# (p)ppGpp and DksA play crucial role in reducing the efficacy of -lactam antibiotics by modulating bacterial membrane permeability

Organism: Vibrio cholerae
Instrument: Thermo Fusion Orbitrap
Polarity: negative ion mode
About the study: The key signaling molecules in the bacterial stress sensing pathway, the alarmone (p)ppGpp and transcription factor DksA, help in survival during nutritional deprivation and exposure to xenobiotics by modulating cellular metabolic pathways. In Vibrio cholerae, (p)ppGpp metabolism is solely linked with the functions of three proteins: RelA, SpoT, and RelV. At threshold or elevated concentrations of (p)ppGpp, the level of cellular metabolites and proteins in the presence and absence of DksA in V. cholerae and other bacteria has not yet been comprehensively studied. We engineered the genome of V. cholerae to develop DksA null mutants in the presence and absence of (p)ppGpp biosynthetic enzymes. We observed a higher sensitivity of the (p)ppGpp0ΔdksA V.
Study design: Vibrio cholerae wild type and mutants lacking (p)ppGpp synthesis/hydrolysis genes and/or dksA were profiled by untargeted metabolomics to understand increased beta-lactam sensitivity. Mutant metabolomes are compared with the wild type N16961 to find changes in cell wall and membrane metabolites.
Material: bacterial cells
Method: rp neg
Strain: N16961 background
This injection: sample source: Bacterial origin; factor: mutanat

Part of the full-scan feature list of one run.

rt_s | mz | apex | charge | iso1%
677 | 435.2107 | 1.7e4 | - | -
677 | 673.4827 | 1.5e4 | - | -
677 | 335.0138 | 1.1e4 | - | -
677 | 143.0712 | 9.0e3 | - | -
677 | 389.0052 | 8.9e3 | - | -
677 | 194.9242 | 8.5e3 | - | -
677 | 749.4726 | 8.2e3 | - | -
677 | 819.5149 | 8.0e3 | - | -
677 | 800.4569 | 7.4e3 | - | -
677 | 481.0123 | 7.2e3 | - | -
677 | 324.9906 | 7.2e3 | - | -
677 | 90.9949 | 7.1e3 | - | -
677 | 416.9991 | 7.0e3 | - | -
677 | 581.0227 | 6.7e3 | - | -
677 | 633.0358 | 6.6e3 | - | -
677 | 426.9824 | 6.3e3 | - | -
677 | 183.0074 | 5.8e3 | - | -
677 | 265.0106 | 5.7e3 | - | -
677 | 900.5027 | 5.4e3 | - | -
677 | 142.0508 | 4.9e3 | - | -
677 | 665.0051 | 4.9e3 | - | -
679 | 782.4961 | 2.6e4 | - | -
679 | 702.4334 | 1.2e4 | - | -
679 | 401.0059 | 1.1e4 | - | -
679 | 232.9319 | 1.0e4 | - | -
679 | 127.0011 | 9.7e3 | - | -
679 | 304.9868 | 9.3e3 | - | -
679 | 399.0092 | 9.3e3 | - | -
679 | 206.9887 | 8.9e3 | - | -
679 | 585.3294 | 8.3e3 | - | -
679 | 447.0076 | 7.9e3 | - | -
679 | 339.0079 | 7.7e3 | - | -
679 | 499.0200 | 7.5e3 | - | -
679 | 581.0057 | 7.3e3 | - | -
679 | 397.0105 | 7.2e3 | - | -
679 | 613.0125 | 6.8e3 | - | -
679 | 599.0139 | 6.8e3 | - | -
679 | 651.0268 | 6.7e3 | - | -
679 | 325.0097 | 6.5e3 | - | -
679 | 547.0209 | 6.5e3 | - | -
679 | 463.0223 | 6.5e3 | - | -
679 | 531.0091 | 6.4e3 | - | -
679 | 437.0040 | 6.4e3 | - | -
679 | 744.4359 | 5.8e3 | - | -
679 | 141.0167 | 5.6e3 | - | -
679 | 445.0116 | 5.6e3 | - | -
679 | 503.0147 | 5.5e3 | - | -
681 | 788.4783 | 2.1e4 | - | -
681 | 173.9261 | 1.5e4 | - | -
681 | 776.5535 | 1.4e4 | - | -
681 | 349.2417 | 1.3e4 | - | -
681 | 255.0262 | 1.2e4 | - | -
681 | 262.9923 | 1.0e4 | - | -
681 | 315.0076 | 9.6e3 | - | -
681 | 289.0082 | 9.0e3 | - | -
681 | 452.9981 | 8.9e3 | - | -
681 | 501.0356 | 7.7e3 | - | -
681 | 535.0012 | 7.3e3 | - | -
681 | 502.9947 | 7.0e3 | - | -
681 | 314.9881 | 6.9e3 | - | -
681 | 246.9812 | 6.7e3 | - | -
681 | 439.0015 | 6.0e3 | - | -
681 | 579.0274 | 5.4e3 | - | -
681 | 583.0017 | 4.8e3 | - | -
682 | 305.0233 | 1.6e4 | - | -
682 | 519.0260 | 1.1e4 | - | -
682 | 637.0107 | 1.0e4 | - | -
682 | 419.0324 | 1.0e4 | - | -
682 | 383.0151 | 9.7e3 | - | -
682 | 174.9987 | 9.5e3 | - | -
682 | 565.0114 | 7.6e3 | - | -
682 | 207.0050 | 7.5e3 | - | -
682 | 465.0178 | 7.5e3 | - | -
682 | 515.0145 | 7.4e3 | - | -
682 | 468.9926 | 7.4e3 | - | -
682 | 401.0418 | 7.0e3 | - | -
682 | 533.0419 | 6.6e3 | - | -
682 | 572.9985 | 6.6e3 | - | -
682 | 540.9917 | 6.5e3 | - | -
682 | 420.9919 | 6.5e3 | - | -
682 | 493.0108 | 5.9e3 | - | -
682 | 130.9288 | 5.9e3 | - | -
682 | 260.9968 | 5.5e3 | - | -
684 | 250.9950 | 1.3e4 | - | -
684 | 415.0011 | 9.8e3 | - | -
684 | 170.9874 | 9.4e3 | - | -
684 | 418.9960 | 8.8e3 | - | -
684 | 367.0198 | 8.8e3 | - | -
684 | 230.9862 | 8.8e3 | - | -
684 | 372.9907 | 8.4e3 | - | -
684 | 675.4804 | 8.4e3 | - | -
684 | 583.0388 | 8.3e3 | - | -
684 | 429.0168 | 7.0e3 | - | -
684 | 351.2003 | 6.9e3 | - | -
684 | 545.0246 | 6.9e3 | - | -
684 | 210.9999 | 6.8e3 | - | -
684 | 421.0113 | 6.4e3 | - | -
684 | 269.0020 | 6.1e3 | - | -
684 | 428.9983 | 5.3e3 | - | -
684 | 433.0483 | 5.2e3 | - | -
686 | 405.1931 | 1.6e4 | - | -
686 | 223.0200 | 1.6e4 | - | -
686 | 623.5372 | 1.2e4 | - | -
686 | 269.2124 | 1.0e4 | - | -
686 | 238.9950 | 8.8e3 | - | -
686 | 417.0168 | 8.6e3 | - | -
686 | 287.0326 | 7.8e3 | - | -
686 | 329.0039 | 7.0e3 | - | -
686 | 301.0120 | 6.8e3 | - | -
686 | 436.9863 | 6.2e3 | - | -
688 | 704.4876 | 1.1e4 | - | -
688 | 369.0355 | 9.1e3 | - | -
688 | 306.9992 | 8.9e3 | - | -
688 | 233.0044 | 8.0e3 | - | -
688 | 513.0183 | 7.1e3 | - | -
688 | 533.0051 | 6.4e3 | - | -
688 | 133.0080 | 5.4e3 | - | -
688 | 447.0273 | 5.4e3 | - | -
688 | 88.0038 | 5.4e3 | - | -
689 | 180.9893 | 2.3e4 | - | -
689 | 674.4762 | 1.6e4 | - | -
689 | 339.2792 | 1.1e4 | - | -
689 | 551.2606 | 1.1e4 | - | -
689 | 451.0387 | 8.3e3 | - | -
689 | 356.9992 | 7.3e3 | - | -
689 | 563.0152 | 7.2e3 | - | -
689 | 411.0072 | 5.5e3 | - | -
691 | 294.9824 | 1.5e4 | - | -
691 | 449.0058 | 9.2e3 | - | -
691 | 382.9948 | 6.9e3 | - | -
691 | 360.9912 | 5.3e3 | - | -
693 | 751.4883 | 3.1e4 | - | -
693 | 788.4181 | 1.4e4 | 1 | 57
693 | 339.1218 | 1.1e4 | - | -
693 | 144.0664 | 6.2e3 | - | -
693 | 475.0210 | 5.1e3 | - | -
695 | 288.9919 | 1.0e4 | - | -
695 | 269.0057 | 6.8e3 | - | -
695 | 705.4909 | 6.7e3 | - | -
695 | 531.0263 | 5.9e3 | - | -
695 | 290.9877 | 5.7e3 | - | -
695 | 647.0146 | 5.1e3 | - | -
696 | 387.0261 | 1.5e4 | - | -
696 | 728.4487 | 1.4e4 | - | -
696 | 416.9997 | 6.9e3 | - | -
696 | 186.9988 | 6.7e3 | - | -
696 | 334.9939 | 6.7e3 | - | -
696 | 432.9919 | 6.5e3 | - | -
696 | 355.1951 | 6.1e3 | - | -
696 | 597.0180 | 5.8e3 | - | -
696 | 331.0026 | 5.6e3 | - | -
696 | 561.0176 | 5.1e3 | - | -
698 | 802.4728 | 1.6e4 | 1 | 58
698 | 730.5033 | 1.6e4 | 1 | 54
698 | 254.9899 | 1.4e4 | - | -
698 | 368.9996 | 1.3e4 | - | -
698 | 236.9993 | 1.0e4 | - | -
698 | 336.9934 | 1.0e4 | - | -
698 | 433.0116 | 8.9e3 | - | -
698 | 227.0113 | 7.7e3 | - | -
698 | 380.9990 | 7.5e3 | - | -
698 | 431.0325 | 7.5e3 | - | -
698 | 221.0043 | 7.2e3 | - | -
698 | 348.9928 | 6.7e3 | - | -
698 | 382.1457 | 6.5e3 | - | -
698 | 231.0060 | 6.4e3 | - | -
698 | 235.0000 | 6.3e3 | - | -
698 | 257.0055 | 6.2e3 | - | -
698 | 274.9961 | 6.0e3 | - | -
698 | 463.0219 | 6.0e3 | - | -
698 | 595.0222 | 5.8e3 | - | -
698 | 339.0089 | 5.6e3 | - | -
698 | 220.9844 | 4.8e3 | - | -
700 | 367.2313 | 2.1e4 | - | -
700 | 662.4667 | 2.1e4 | - | -
700 | 475.1749 | 1.7e4 | - | -
700 | 159.0074 | 1.5e4 | - | -
700 | 162.9987 | 1.5e4 | - | -
700 | 319.0027 | 1.2e4 | - | -
700 | 271.0012 | 1.1e4 | - | -
700 | 449.2192 | 7.9e3 | - | -
700 | 188.9980 | 7.7e3 | - | -
700 | 253.0106 | 7.7e3 | - | -
700 | 236.9793 | 7.5e3 | - | -
700 | 453.1805 | 6.9e3 | - | -
700 | 128.9967 | 6.6e3 | - | -
700 | 92.0076 | 6.4e3 | - | -
700 | 761.4982 | 5.4e3 | - | -
702 | 746.4522 | 2.3e4 | 1 | 44
702 | 469.1579 | 2.0e4 | - | -
702 | 424.1778 | 1.5e4 | - | -
702 | 212.9956 | 1.3e4 | - | -
702 | 752.4919 | 1.3e4 | - | -
702 | 303.0073 | 1.1e4 | - | -
702 | 212.9793 | 9.8e3 | - | -
702 | 142.9924 | 8.8e3 | - | -
702 | 397.1588 | 7.9e3 | - | -
702 | 499.0029 | 6.6e3 | - | -
702 | 550.9958 | 5.5e3 | - | -
704 | 824.4679 | 3.1e4 | - | -
704 | 702.5084 | 2.5e4 | 1 | 40
704 | 187.9418 | 1.9e4 | - | -
704 | 321.2204 | 1.8e4 | - | -
704 | 718.5409 | 1.7e4 | - | -
704 | 351.0091 | 1.2e4 | - | -
704 | 286.9964 | 1.0e4 | - | -
704 | 870.4611 | 7.5e3 | - | -
704 | 537.1457 | 7.0e3 | - | -
704 | 92.9955 | 6.8e3 | - | -
704 | 287.0125 | 6.5e3 | - | -
704 | 700.4931 | 5.9e3 | - | -
704 | 205.0094 | 5.6e3 | - | -
704 | 529.0109 | 5.2e3 | - | -
705 | 825.4705 | 2.7e4 | - | -
705 | 577.2763 | 1.9e4 | - | -
705 | 313.1760 | 1.7e4 | - | -
705 | 218.9888 | 1.2e4 | - | -
705 | 139.0763 | 1.1e4 | - | -
705 | 814.4379 | 9.3e3 | - | -
705 | 103.0399 | 9.0e3 | - | -
705 | 387.1147 | 8.3e3 | - | -
705 | 208.9843 | 7.7e3 | - | -
705 | 344.9791 | 7.4e3 | - | -
705 | 463.0022 | 5.1e3 | - | -
707 | 159.9792 | 2.4e4 | - | -
707 | 886.4382 | 2.2e4 | 1 | 46
707 | 773.4712 | 1.9e4 | 1 | 52
707 | 114.9339 | 1.8e4 | - | -
707 | 129.9362 | 1.7e4 | - | -
707 | 785.4589 | 1.4e4 | 1 | 46
707 | 190.9937 | 1.3e4 | - | -
707 | 272.9806 | 1.1e4 | - | -
707 | 118.9267 | 1.1e4 | - | -
707 | 733.5032 | 1.0e4 | - | -
707 | 300.9921 | 9.8e3 | - | -
707 | 855.4626 | 9.3e3 | - | -
707 | 204.9930 | 8.8e3 | - | -
707 | 150.9987 | 8.7e3 | - | -
707 | 892.4549 | 8.4e3 | - | -
707 | 761.4592 | 6.9e3 | - | -
709 | 128.9496 | 2.0e4 | - | -
709 | 844.4664 | 2.0e4 | - | -
709 | 849.4453 | 2.0e4 | 1 | 46
709 | 117.9189 | 1.9e4 | - | -
709 | 98.9390 | 1.8e4 | - | -
709 | 192.9894 | 1.5e4 | - | -
709 | 744.5560 | 1.4e4 | 1 | 61
709 | 102.9318 | 1.3e4 | - | -
709 | 200.9981 | 1.3e4 | - | -
709 | 386.9900 | 1.2e4 | - | -
709 | 118.9924 | 1.1e4 | - | -
709 | 228.9636 | 1.0e4 | - | -
709 | 816.4352 | 9.8e3 | - | -
709 | 455.1424 | 9.8e3 | - | -
709 | 272.9591 | 8.4e3 | - | -
709 | 354.9835 | 8.4e3 | - | -
709 | 917.4329 | 7.7e3 | - | -
709 | 410.1620 | 7.1e3 | - | -
711 | 168.9893 | 1.8e4 | - | -
711 | 176.8255 | 1.5e4 | - | -
711 | 133.9234 | 1.5e4 | - | -
711 | 278.9079 | 1.2e4 | - | -
711 | 850.4832 | 1.1e4 | 1 | 61
711 | 222.9836 | 1.0e4 | - | -
711 | 441.1268 | 9.2e3 | - | -
711 | 954.4256 | 9.1e3 | - | -
711 | 826.4735 | 8.8e3 | - | -
711 | 912.4544 | 8.1e3 | - | -
711 | 145.9234 | 8.0e3 | - | -
711 | 126.8808 | 7.9e3 | - | -
711 | 201.8893 | 7.4e3 | - | -
711 | 218.9345 | 6.6e3 | - | -
713 | 434.8721 | 2.6e4 | - | -
713 | 424.9115 | 2.1e4 | - | -
713 | 82.9540 | 2.0e4 | - | -
713 | 164.8360 | 1.7e4 | - | -
713 | 296.8824 | 1.4e4 | - | -
713 | 132.9424 | 1.4e4 | - | -
713 | 308.9071 | 1.2e4 | - | -
713 | 396.1465 | 1.1e4 | - | -
713 | 290.9342 | 1.1e4 | - | -
713 | 813.4695 | 9.6e3 | - | -
713 | 777.5044 | 8.9e3 | - | -
713 | 243.8900 | 6.7e3 | - | -
713 | 203.8863 | 5.9e3 | - | -
713 | 195.9533 | 5.7e3 | - | -
714 | 160.9762 | 3.2e4 | - | -
714 | 170.8707 | 1.6e4 | - | -
714 | 218.9824 | 1.5e4 | - | -
714 | 418.8947 | 1.1e4 | - | -
714 | 260.9023 | 1.0e4 | - | -
714 | 207.8368 | 1.0e4 | - | -
714 | 217.8656 | 9.7e3 | - | -
714 | 227.9668 | 9.6e3 | - | -
714 | 311.8756 | 8.9e3 | - | -
714 | 205.8397 | 8.7e3 | - | -
714 | 622.8572 | 8.0e3 | - | -
714 | 130.9288 | 6.7e3 | - | -
714 | 224.9992 | 6.3e3 | - | -
714 | 281.8638 | 5.4e3 | - | -
716 | 502.8597 | 3.4e4 | - | -
716 | 356.9241 | 2.8e4 | - | -
716 | 187.8610 | 2.5e4 | - | -
716 | 362.8727 | 2.5e4 | - | -
716 | 638.8346 | 2.5e4 | - | -
716 | 233.8611 | 1.4e4 | - | -
716 | 899.5066 | 1.4e4 | 1 | 67
716 | 167.9316 | 1.1e4 | - | -
716 | 519.8497 | 1.1e4 | - | -
716 | 486.8819 | 1.1e4 | - | -
716 | 560.8184 | 1.0e4 | - | -
716 | 872.4780 | 1.0e4 | - | -
716 | 318.8519 | 9.8e3 | - | -
716 | 146.9008 | 9.7e3 | - | -
716 | 279.8668 | 8.6e3 | - | -
716 | 235.8582 | 8.2e3 | - | -
716 | 390.8743 | 6.5e3 | - | -
716 | 654.8085 | 6.2e3 | - | -
718 | 469.2843 | 3.0e4 | 1 | 27
718 | 181.9174 | 2.9e4 | - | -
718 | 457.8793 | 2.9e4 | - | -
718 | 182.8588 | 2.7e4 | - | -
718 | 200.9195 | 2.6e4 | - | -
718 | 138.8690 | 2.6e4 | - | -
718 | 430.8603 | 2.5e4 | - | -
718 | 138.8708 | 2.3e4 | - | -
718 | 199.8489 | 2.0e4 | - | -
718 | 498.8478 | 2.0e4 | - | -
718 | 305.9268 | 1.9e4 | - | -
718 | 148.9496 | 1.8e4 | - | -
718 | 328.8808 | 1.8e4 | - | -
718 | 182.8609 | 1.7e4 | - | -
718 | 140.8678 | 1.6e4 | - | -
718 | 184.8579 | 1.6e4 | - | -
718 | 566.8353 | 1.4e4 | - | -
718 | 110.9428 | 1.4e4 | - | -
718 | 249.9050 | 1.4e4 | - | -
718 | 216.9372 | 1.4e4 | - | -
718 | 706.8219 | 1.3e4 | - | -
718 | 302.8995 | 1.3e4 | - | -
718 | 201.8481 | 1.3e4 | - | -
718 | 797.4382 | 1.3e4 | - | -
718 | 554.8693 | 1.2e4 | - | -
718 | 396.8682 | 1.2e4 | - | -
718 | 320.8489 | 1.1e4 | - | -
718 | 321.2108 | 9.9e3 | - | -
718 | 136.9322 | 9.0e3 | - | -
718 | 320.8865 | 9.0e3 | - | -
718 | 432.8572 | 8.6e3 | - | -
718 | 154.8984 | 8.5e3 | - | -
718 | 515.8379 | 8.4e3 | - | -
718 | 284.9248 | 8.1e3 | - | -
718 | 364.8698 | 8.0e3 | - | -
718 | 205.8840 | 7.0e3 | - | -
718 | 322.9170 | 6.9e3 | - | -
718 | 319.8895 | 6.8e3 | - | -
718 | 379.8631 | 6.5e3 | - | -
718 | 328.8897 | 6.2e3 | - | -
718 | 696.7930 | 5.9e3 | - | -
718 | 360.8581 | 5.0e3 | - | -
720 | 799.4541 | 3.2e4 | 1 | 43
720 | 873.4910 | 2.4e4 | 1 | 49
720 | 266.9103 | 2.1e4 | - | -
720 | 436.8772 | 2.0e4 | - | -
720 | 525.8667 | 2.0e4 | - | -
720 | 385.8801 | 1.9e4 | - | -
720 | 190.8908 | 1.7e4 | - | -
720 | 199.8511 | 1.6e4 | - | -
720 | 456.8625 | 1.6e4 | - | -
720 | 338.8941 | 1.5e4 | - | -
720 | 334.8977 | 1.4e4 | - | -
720 | 286.9699 | 1.1e4 | - | -
720 | 447.8505 | 1.1e4 | - | -
720 | 172.8679 | 1.1e4 | - | -
720 | 144.9039 | 1.0e4 | - | -
720 | 560.8866 | 9.7e3 | - | -
720 | 183.9145 | 9.7e3 | - | -
720 | 587.8373 | 9.6e3 | - | -
720 | 344.9115 | 9.6e3 | - | -
720 | 387.8771 | 8.7e3 | - | -
720 | 352.9123 | 8.0e3 | - | -
720 | 388.8747 | 7.9e3 | - | -
720 | 322.8870 | 7.8e3 | - | -
720 | 441.9018 | 7.1e3 | - | -
720 | 500.8446 | 7.1e3 | - | -
720 | 258.8784 | 6.9e3 | - | -
720 | 290.8736 | 6.8e3 | - | -
720 | 414.8827 | 6.6e3 | - | -
720 | 542.8566 | 5.3e3 | - | -
721 | 871.4752 | 2.0e4 | - | -
721 | 644.8515 | 2.0e4 | - | -
721 | 234.9119 | 2.0e4 | - | -
721 | 243.9563 | 1.7e4 | - | -
721 | 492.8991 | 1.5e4 | - | -
721 | 593.8541 | 1.4e4 | - | -
721 | 544.2168 | 1.1e4 | - | -
721 | 112.9397 | 1.0e4 | - | -
721 | 634.8228 | 1.0e4 | - | -
721 | 373.9142 | 9.7e3 | - | -
721 | 660.8253 | 9.4e3 | - | -
